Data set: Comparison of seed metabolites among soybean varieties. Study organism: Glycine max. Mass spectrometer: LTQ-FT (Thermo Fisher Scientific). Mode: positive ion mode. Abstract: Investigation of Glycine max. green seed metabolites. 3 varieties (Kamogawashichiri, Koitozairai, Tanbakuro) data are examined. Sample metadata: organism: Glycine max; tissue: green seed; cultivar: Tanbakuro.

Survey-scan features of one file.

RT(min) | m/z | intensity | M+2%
24.99 | 236.184 | 2.2e3 | -
24.99 | 505.144 | 1.8e3 | -
25.03 | 810.461 | 2.0e3 | -
25.03 | 810.851 | 1.3e3 | -
25.03 | 607.266 | 1.2e3 | -
25.03 | 379.030 | 1.2e3 | -
25.03 | 1139.740 | 1.1e3 | -
25.03 | 405.448 | 9.7e2 | -
25.08 | 810.893 | 1.5e3 | -
25.08 | 1123.734 | 8.8e2 | -
25.12 | 517.135 | 2.8e3 | -
25.12 | 1119.692 | 2.0e3 | -
25.12 | 1132.740 | 1.4e3 | -
25.12 | 1101.825 | 1.0e3 | -
25.17 | 1123.706 | 1.8e3 | -
25.17 | 609.242 | 1.5e3 | -
25.17 | 382.030 | 1.5e3 | -
25.17 | 377.033 | 1.1e3 | -
25.21 | 1118.852 | 1.4e3 | -
25.21 | 391.273 | 7.8e2 | -
25.30 | 626.280 | 1.6e3 | -
25.34 | 378.016 | 2.5e3 | -
25.34 | 1494.526 | 1.2e3 | -
25.34 | 609.319 | 7.9e2 | -
25.39 | 1075.493 | 3.2e3 | -
25.39 | 266.232 | 2.4e3 | -
25.39 | 1076.541 | 1.8e3 | -
25.39 | 551.359 | 7.8e2 | -
25.43 | 249.206 | 1.6e3 | -
25.47 | 1177.567 | 3.3e3 | -
25.47 | 470.358 | 1.2e3 | -
25.47 | 811.393 | 1.0e3 | -
25.47 | 810.487 | 7.9e2 | -
25.52 | 1118.775 | 2.4e3 | -
25.52 | 377.044 | 1.1e3 | -
25.56 | 1287.604 | 3.9e3 | -
25.56 | 1091.565 | 2.8e3 | -
25.56 | 391.286 | 2.0e3 | -
25.56 | 1107.473 | 1.2e3 | -
25.56 | 698.292 | 9.2e2 | -
25.60 | 975.518 | 5.2e3 | -
25.60 | 289.092 | 2.2e3 | -
25.60 | 1395.518 | 2.1e3 | -
25.60 | 378.016 | 2.0e3 | -
25.60 | 1395.386 | 1.2e3 | -
25.60 | 1107.647 | 1.1e3 | -
25.60 | 811.463 | 9.5e2 | -
25.65 | 929.510 | 5.2e3 | -
25.65 | 517.116 | 2.3e3 | -
25.65 | 249.206 | 1.9e3 | -
25.69 | 493.133 | 2.1e3 | -
25.74 | 1141.660 | 2.0e3 | -
25.74 | 551.352 | 2.0e3 | -
25.74 | 266.233 | 1.4e3 | -
25.78 | 1379.650 | 3.1e3 | -
25.78 | 690.327 | 1.8e3 | -
25.78 | 1119.641 | 9.1e2 | -
25.83 | 1075.570 | 3.5e3 | -
25.87 | 630.306 | 3.8e3 | -
25.87 | 235.177 | 2.2e3 | -
25.87 | 308.001 | 1.2e3 | -
25.87 | 607.266 | 9.5e2 | -
25.87 | 540.926 | 8.5e2 | -
25.92 | 727.275 | 3.9e3 | -
25.92 | 378.016 | 2.4e3 | -
25.92 | 1045.559 | 2.3e3 | -
25.92 | 551.854 | 1.6e3 | -
25.92 | 1102.534 | 1.2e3 | -
25.97 | 236.185 | 1.6e3 | -
25.97 | 611.288 | 1.5e3 | -
26.02 | 377.041 | 2.8e3 | -
26.02 | 379.041 | 2.2e3 | -
26.02 | 810.349 | 1.3e3 | -
26.02 | 1119.605 | 8.5e2 | -
26.06 | 698.293 | 5.1e3 | -
26.06 | 698.761 | 2.6e3 | -
26.06 | 376.019 | 2.2e3 | -
26.06 | 379.048 | 7.3e2 | -
26.11 | 266.232 | 1.9e3 | -
26.11 | 975.490 | 1.8e3 | -
26.11 | 541.281 | 1.5e3 | -
26.16 | 719.764 | 1.6e3 | -
26.16 | 625.263 | 7.8e2 | -
26.20 | 391.288 | 1.4e3 | -
26.25 | 266.232 | 2.3e3 | -
26.25 | 1140.619 | 8.5e2 | -
26.25 | 377.027 | 8.2e2 | -
26.30 | 609.295 | 3.5e3 | -
26.30 | 304.641 | 1.5e3 | -
26.30 | 188.017 | 1.1e3 | -
26.30 | 470.358 | 9.8e2 | -
26.30 | 811.329 | 7.7e2 | -
26.34 | 522.356 | 1.6e3 | -
26.34 | 609.229 | 1.5e3 | -
26.34 | 1119.640 | 1.4e3 | -
26.34 | 198.186 | 9.7e2 | -
26.39 | 810.873 | 2.3e3 | -
26.39 | 377.044 | 1.2e3 | -
26.39 | 811.444 | 1.2e3 | -
26.39 | 382.029 | 1.2e3 | -
26.39 | 380.025 | 9.0e2 | -
26.43 | 265.139 | 3.8e3 | -
26.43 | 265.146 | 3.3e3 | -
26.43 | 959.524 | 2.9e3 | -
26.43 | 282.170 | 2.2e3 | -
26.43 | 1139.741 | 1.5e3 | -
26.43 | 198.185 | 1.4e3 | -
26.43 | 405.197 | 1.1e3 | -
26.43 | 610.234 | 1.0e3 | -
26.43 | 690.295 | 1.0e3 | -
26.43 | 690.264 | 9.7e2 | -
26.48 | 659.310 | 2.2e3 | -
26.48 | 610.245 | 9.8e2 | -
26.52 | 376.019 | 2.1e3 | -
26.52 | 405.449 | 9.3e2 | -
26.56 | 810.851 | 1.3e3 | -
26.56 | 609.205 | 8.5e2 | -
26.60 | 188.201 | 5.4e3 | -
26.60 | 616.284 | 2.5e3 | -
26.60 | 380.013 | 9.5e2 | -
26.60 | 1102.580 | 9.1e2 | -
26.65 | 609.307 | 2.8e3 | -
26.65 | 616.258 | 1.2e3 | -
26.69 | 266.233 | 2.1e3 | -
26.69 | 551.853 | 1.5e3 | -
26.69 | 1233.387 | 9.5e2 | -
26.69 | 266.223 | 7.7e2 | -
26.74 | 945.508 | 5.2e3 | -
26.74 | 810.392 | 1.4e3 | -
26.74 | 1118.599 | 1.0e3 | -
26.79 | 378.039 | 3.2e3 | -
26.79 | 1139.701 | 1.1e3 | -
26.83 | 610.298 | 8.4e2 | -
26.87 | 617.300 | 2.5e3 | -
26.87 | 1119.555 | 1.7e3 | -
26.87 | 1120.758 | 1.1e3 | -
26.87 | 188.017 | 9.8e2 | -
26.87 | 1121.731 | 9.2e2 | -
26.92 | 1132.741 | 1.9e3 | -
26.92 | 551.854 | 1.2e3 | -
26.92 | 470.358 | 1.1e3 | -
26.96 | 378.016 | 2.3e3 | -
26.96 | 224.186 | 1.6e3 | -
26.96 | 380.042 | 1.4e3 | -
26.96 | 1139.567 | 8.6e2 | -
27.01 | 235.176 | 2.4e3 | -
27.01 | 376.019 | 2.3e3 | -
27.01 | 1119.693 | 2.2e3 | -
27.01 | 1102.751 | 1.8e3 | -
27.01 | 1119.779 | 1.8e3 | -
27.01 | 405.203 | 8.4e2 | -
27.06 | 1317.493 | 2.7e3 | -
27.06 | 659.280 | 2.6e3 | -
27.06 | 1318.565 | 2.3e3 | -
27.06 | 1125.688 | 1.5e3 | -
27.06 | 1104.714 | 1.3e3 | -
27.06 | 1139.615 | 1.2e3 | -
27.06 | 378.055 | 7.8e2 | -
27.10 | 378.015 | 1.9e3 | -
27.10 | 379.030 | 8.9e2 | -
27.15 | 236.184 | 2.3e3 | -
27.15 | 609.268 | 1.8e3 | -
27.15 | 198.185 | 9.3e2 | -
27.19 | 469.354 | 3.2e3 | -
27.19 | 405.197 | 1.1e3 | -
27.19 | 1119.647 | 1.0e3 | -
27.19 | 377.044 | 9.5e2 | -
27.19 | 625.249 | 9.4e2 | -
27.19 | 1146.752 | 8.4e2 | -
27.24 | 378.045 | 1.6e3 | -
27.24 | 1086.606 | 1.5e3 | -
27.29 | 381.036 | 1.7e3 | -
27.29 | 1140.617 | 1.0e3 | -
27.29 | 810.306 | 7.7e2 | -
27.33 | 391.284 | 2.6e3 | -
27.33 | 249.206 | 1.8e3 | -
27.33 | 1234.442 | 1.6e3 | -
27.33 | 497.343 | 1.5e3 | -
27.33 | 611.288 | 1.1e3 | -
27.33 | 610.296 | 9.3e2 | -
27.33 | 1118.856 | 9.1e2 | -
27.33 | 198.185 | 8.6e2 | -
27.33 | 469.337 | 7.4e2 | -
27.38 | 1085.520 | 4.1e3 | -
27.38 | 496.339 | 2.1e3 | -
27.38 | 810.393 | 1.5e3 | -
27.38 | 610.309 | 1.2e3 | -
27.42 | 379.039 | 3.6e3 | -
27.42 | 376.032 | 2.0e3 | -
27.42 | 380.023 | 1.5e3 | -
27.42 | 617.773 | 1.3e3 | -
27.47 | 1102.538 | 1.2e3 | -
27.47 | 188.018 | 8.9e2 | -
27.51 | 469.354 | 3.2e3 | -
27.51 | 378.016 | 2.8e3 | -
27.51 | 1119.695 | 2.1e3 | -
27.51 | 973.503 | 1.5e3 | -
27.60 | 720.353 | 3.1e3 | -
27.65 | 1437.373 | 3.4e3 | -
27.65 | 1437.448 | 3.1e3 | -
27.65 | 331.103 | 3.1e3 | -
27.65 | 718.796 | 2.4e3 | -
27.65 | 975.585 | 2.3e3 | -
27.65 | 719.046 | 2.0e3 | -
27.65 | 1103.623 | 9.9e2 | -
27.69 | 719.368 | 4.7e3 | -
27.69 | 1446.171 | 3.4e3 | -
27.69 | 719.279 | 2.9e3 | -
27.69 | 719.260 | 2.9e3 | -
27.69 | 975.554 | 2.7e3 | -
27.69 | 249.201 | 7.2e2 | -
27.73 | 719.850 | 5.3e3 | -
27.73 | 975.455 | 3.4e3 | -
27.73 | 718.814 | 2.1e3 | -
27.73 | 524.372 | 1.8e3 | -
27.78 | 728.347 | 5.3e3 | -
27.78 | 376.019 | 2.3e3 | -
27.78 | 1102.579 | 1.2e3 | -
27.78 | 198.185 | 1.1e3 | -
27.82 | 378.039 | 3.7e3 | -
27.82 | 610.296 | 1.4e3 | -
27.87 | 1118.551 | 1.2e3 | -
27.92 | 541.281 | 1.8e3 | -
27.92 | 810.349 | 1.4e3 | -
27.96 | 236.184 | 2.2e3 | -
28.01 | 376.019 | 2.6e3 | -
28.01 | 971.484 | 1.5e3 | -
28.01 | 625.291 | 1.1e3 | -
28.06 | 1424.673 | 4.9e3 | -
28.06 | 711.298 | 4.3e3 | -
28.06 | 1431.183 | 4.3e3 | -
28.06 | 711.369 | 4.2e3 | -
28.06 | 1091.566 | 4.2e3 | -
28.06 | 378.016 | 2.4e3 | -
28.06 | 959.557 | 2.4e3 | -
28.06 | 959.460 | 2.3e3 | -
28.06 | 710.833 | 2.0e3 | -
28.06 | 1439.198 | 1.7e3 | -
28.06 | 379.045 | 9.0e2 | -
28.11 | 704.326 | 3.1e3 | -
28.11 | 1102.618 | 1.6e3 | -
28.11 | 1421.454 | 1.5e3 | -
28.21 | 1083.505 | 4.5e3 | -
28.21 | 1119.643 | 1.3e3 | -
28.26 | 378.016 | 2.3e3 | -
28.26 | 1118.856 | 1.2e3 | -
28.30 | 1123.704 | 2.0e3 | -
28.30 | 1124.684 | 1.8e3 | -
28.30 | 379.030 | 8.8e2 | -
28.34 | 610.234 | 7.3e2 | -
28.43 | 687.290 | 5.0e3 | -
28.43 | 1099.536 | 3.8e3 | -
28.43 | 1363.658 | 2.8e3 | -
28.43 | 1101.535 | 2.0e3 | -
28.43 | 343.654 | 2.0e3 | -
28.43 | 1119.777 | 1.9e3 | -
28.43 | 343.662 | 1.4e3 | -
28.43 | 391.292 | 9.0e2 | -
28.43 | 1139.579 | 8.8e2 | -
28.48 | 810.942 | 2.4e3 | -
28.48 | 551.352 | 2.2e3 | -
28.48 | 470.358 | 1.6e3 | -
28.48 | 810.897 | 1.5e3 | -
28.48 | 249.206 | 1.3e3 | -
28.48 | 304.640 | 1.2e3 | -
28.48 | 304.641 | 1.1e3 | -
28.48 | 1139.700 | 9.5e2 | -
28.53 | 376.028 | 3.7e3 | -
28.53 | 540.947 | 3.3e3 | -
28.53 | 610.300 | 8.2e2 | -
28.53 | 1146.757 | 8.2e2 | -
28.57 | 609.255 | 3.9e3 | -
28.57 | 1132.743 | 2.6e3 | -
28.57 | 1101.748 | 2.6e3 | -
28.57 | 376.019 | 2.4e3 | -
28.57 | 1124.710 | 1.5e3 | -
28.57 | 607.265 | 1.1e3 | -
28.61 | 1101.785 | 2.3e3 | -
28.61 | 541.282 | 1.5e3 | -
28.61 | 611.287 | 1.4e3 | -
28.61 | 405.197 | 1.2e3 | -
28.61 | 1140.614 | 1.0e3 | -
28.66 | 939.496 | 3.0e3 | -
28.66 | 637.316 | 2.9e3 | -
28.66 | 236.184 | 2.4e3 | -
28.66 | 609.229 | 1.8e3 | -
28.66 | 376.053 | 1.3e3 | -
28.66 | 811.444 | 1.2e3 | -
28.66 | 625.249 | 1.2e3 | -
28.70 | 1391.653 | 4.9e3 | -
28.70 | 378.016 | 2.8e3 | -
28.70 | 378.021 | 2.4e3 | -
28.70 | 198.185 | 1.3e3 | -
28.70 | 117.589 | 9.9e2 | -
28.70 | 1119.600 | 9.5e2 | -
28.70 | 380.027 | 8.4e2 | -
28.70 | 625.262 | 7.5e2 | -
28.75 | 811.375 | 1.7e3 | -
28.75 | 469.363 | 7.2e2 | -
28.79 | 1087.656 | 3.5e3 | -
28.79 | 943.529 | 3.4e3 | -
28.79 | 810.393 | 1.9e3 | -
28.79 | 224.186 | 1.3e3 | -
28.79 | 1089.665 | 9.5e2 | -
28.83 | 249.206 | 1.9e3 | -
28.83 | 580.333 | 1.3e3 | -
28.88 | 1123.677 | 5.0e3 | -
28.88 | 1083.504 | 2.2e3 | -
28.88 | 1123.706 | 1.7e3 | -
28.88 | 378.051 | 7.3e2 | -
28.88 | 379.031 | 7.2e2 | -
28.92 | 249.206 | 1.8e3 | -
28.92 | 1084.592 | 9.6e2 | -
28.97 | 1101.551 | 4.5e3 | -
28.97 | 469.354 | 3.6e3 | -
28.97 | 607.265 | 1.1e3 | -
28.97 | 541.283 | 8.4e2 | -
29.01 | 776.371 | 3.7e3 | -
29.01 | 376.019 | 2.3e3 | -
29.01 | 304.634 | 1.8e3 | -
29.01 | 469.340 | 8.8e2 | -
29.01 | 714.573 | 7.4e2 | -
29.15 | 376.032 | 2.0e3 | -
29.15 | 813.399 | 1.8e3 | -
29.15 | 638.249 | 1.8e3 | -
29.15 | 813.508 | 1.4e3 | -
29.15 | 377.044 | 1.1e3 | -
29.15 | 1118.598 | 9.5e2 | -
29.19 | 638.322 | 4.6e3 | -
29.19 | 637.776 | 3.6e3 | -
29.19 | 1277.003 | 3.3e3 | -
29.19 | 331.103 | 3.3e3 | -
29.19 | 637.791 | 2.9e3 | -
29.19 | 638.334 | 2.8e3 | -
29.19 | 1293.132 | 2.7e3 | -
29.19 | 813.419 | 2.6e3 | -
29.19 | 1276.884 | 2.5e3 | -
29.19 | 378.016 | 2.4e3 | -
29.19 | 813.374 | 2.1e3 | -
29.19 | 378.043 | 2.1e3 | -
29.19 | 638.042 | 1.8e3 | -
29.19 | 1275.340 | 1.8e3 | -
29.19 | 945.543 | 1.8e3 | -
29.19 | 638.348 | 1.8e3 | -
29.19 | 1101.828 | 1.5e3 | -
29.19 | 638.263 | 1.5e3 | -
29.19 | 376.011 | 1.1e3 | -
29.19 | 637.736 | 1.1e3 | -
29.19 | 609.206 | 1.0e3 | -
29.19 | 236.179 | 8.2e2 | -
29.23 | 638.278 | 4.6e3 | -
29.23 | 504.171 | 2.7e3 | -
29.23 | 646.818 | 2.6e3 | -
29.23 | 1275.790 | 1.9e3 | -
29.23 | 810.850 | 1.3e3 | -
29.28 | 1119.557 | 1.0e3 | -
29.37 | 609.267 | 2.0e3 | -
29.37 | 235.173 | 1.8e3 | -
29.37 | 559.342 | 1.3e3 | -
29.42 | 1123.677 | 5.4e3 | -
29.42 | 714.587 | 1.3e3 | -
29.46 | 1118.813 | 2.4e3 | -
29.46 | 1123.708 | 2.1e3 | -
29.46 | 810.393 | 1.5e3 | -
29.51 | 810.371 | 2.9e3 | -
29.51 | 626.280 | 1.5e3 | -
29.51 | 1125.684 | 1.4e3 | -
29.51 | 709.481 | 1.1e3 | -
29.55 | 1118.689 | 3.5e3 | -
29.55 | 1139.700 | 1.4e3 | -
29.59 | 1102.828 | 8.2e2 | -
29.64 | 783.370 | 1.0e3 | -
29.64 | 1132.787 | 8.3e2 | -
29.68 | 1245.652 | 4.9e3 | -
29.68 | 1262.620 | 4.5e3 | -
29.73 | 1057.559 | 5.0e3 | -
29.77 | 188.017 | 1.4e3 | -
29.77 | 609.320 | 1.2e3 | -
29.82 | 959.461 | 5.3e3 | -
29.82 | 959.555 | 4.5e3 | -
29.82 | 960.499 | 2.0e3 | -
29.82 | 1101.533 | 1.4e3 | -
29.86 | 959.397 | 2.7e3 | -
29.86 | 959.586 | 2.6e3 | -
29.86 | 625.304 | 8.0e2 | -
29.91 | 540.947 | 2.7e3 | -
29.91 | 609.266 | 1.7e3 | -
29.91 | 1139.616 | 1.3e3 | -
29.91 | 810.894 | 1.2e3 | -
29.91 | 559.352 | 9.1e2 | -
29.91 | 810.986 | 8.1e2 | -
29.95 | 236.184 | 2.7e3 | -
29.95 | 380.038 | 1.8e3 | -
29.95 | 1121.731 | 1.6e3 | -
29.95 | 378.045 | 1.5e3 | -
29.95 | 810.349 | 1.4e3 | -
29.95 | 380.023 | 1.3e3 | -
29.95 | 1139.569 | 1.1e3 | -
29.95 | 1123.595 | 9.6e2 | -
29.95 | 469.339 | 8.2e2 | -
